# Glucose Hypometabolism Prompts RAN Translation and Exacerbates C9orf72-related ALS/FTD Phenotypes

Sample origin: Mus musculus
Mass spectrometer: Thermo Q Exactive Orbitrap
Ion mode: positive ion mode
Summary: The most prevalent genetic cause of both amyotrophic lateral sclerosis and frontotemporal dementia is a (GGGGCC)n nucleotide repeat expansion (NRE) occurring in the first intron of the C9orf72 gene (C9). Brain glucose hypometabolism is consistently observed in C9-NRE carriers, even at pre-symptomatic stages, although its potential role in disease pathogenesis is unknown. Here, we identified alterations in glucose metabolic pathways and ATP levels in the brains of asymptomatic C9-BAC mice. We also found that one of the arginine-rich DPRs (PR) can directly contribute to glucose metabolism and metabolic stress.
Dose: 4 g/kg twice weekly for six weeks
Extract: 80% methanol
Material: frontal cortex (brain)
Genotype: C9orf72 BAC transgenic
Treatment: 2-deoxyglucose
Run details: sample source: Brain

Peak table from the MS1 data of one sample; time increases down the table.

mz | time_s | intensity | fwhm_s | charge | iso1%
198.018 | 726 | 7.7e4 | 6 | - | -
132.065 | 726 | 6.6e4 | 113 | - | -
156.026 | 726 | 5.0e4 | 8 | - | -
260.034 | 726 | 4.5e4 | 12 | - | -
317.073 | 727 | 2.5e5 | 12 | - | -
564.097 | 727 | 1.4e5 | 10 | - | -
177.052 | 727 | 1.3e5 | 11 | - | -
389.048 | 727 | 1.2e5 | 10 | - | -
193.081 | 727 | 1.1e5 | 8 | - | -
122.027 | 727 | 1.0e5 | 20 | - | -
443.161 | 727 | 9.4e4 | 12 | - | -
254.032 | 727 | 7.8e4 | 12 | - | -
245.056 | 727 | 5.5e4 | 16 | - | -
209.059 | 727 | 5.4e4 | 16 | - | -
241.985 | 727 | 4.6e4 | 21 | - | -
345.000 | 727 | 4.5e4 | 8 | - | -
315.049 | 727 | 4.2e4 | 14 | - | -
135.041 | 727 | 3.9e4 | 12 | - | -
176.961 | 727 | 3.8e4 | 12 | - | -
351.102 | 728 | 5.0e5 | 11 | 1 | 13
243.143 | 728 | 1.8e5 | 22 | - | -
285.120 | 728 | 1.7e5 | 28 | - | -
276.014 | 728 | 1.5e5 | 10 | - | -
344.094 | 728 | 1.1e5 | 10 | - | -
210.075 | 728 | 8.6e4 | 13 | - | -
309.165 | 728 | 8.0e4 | 13 | - | -
182.063 | 728 | 7.9e4 | 8 | - | -
148.055 | 728 | 7.1e4 | 7 | - | -
297.980 | 728 | 5.6e4 | 14 | - | -
228.122 | 728 | 5.0e4 | 53 | - | -
79.990 | 728 | 4.8e4 | 16 | - | -
255.028 | 728 | 4.5e4 | 13 | - | -
395.128 | 728 | 3.6e4 | 14 | - | -
191.066 | 729 | 5.3e5 | 20 | - | -
304.161 | 729 | 3.0e5 | 11 | - | -
172.116 | 729 | 1.9e5 | 25 | - | -
500.090 | 729 | 1.7e5 | 10 | - | -
176.049 | 729 | 1.3e5 | 11 | - | -
308.109 | 729 | 1.1e5 | 13 | - | -
290.134 | 729 | 1.1e5 | 10 | - | -
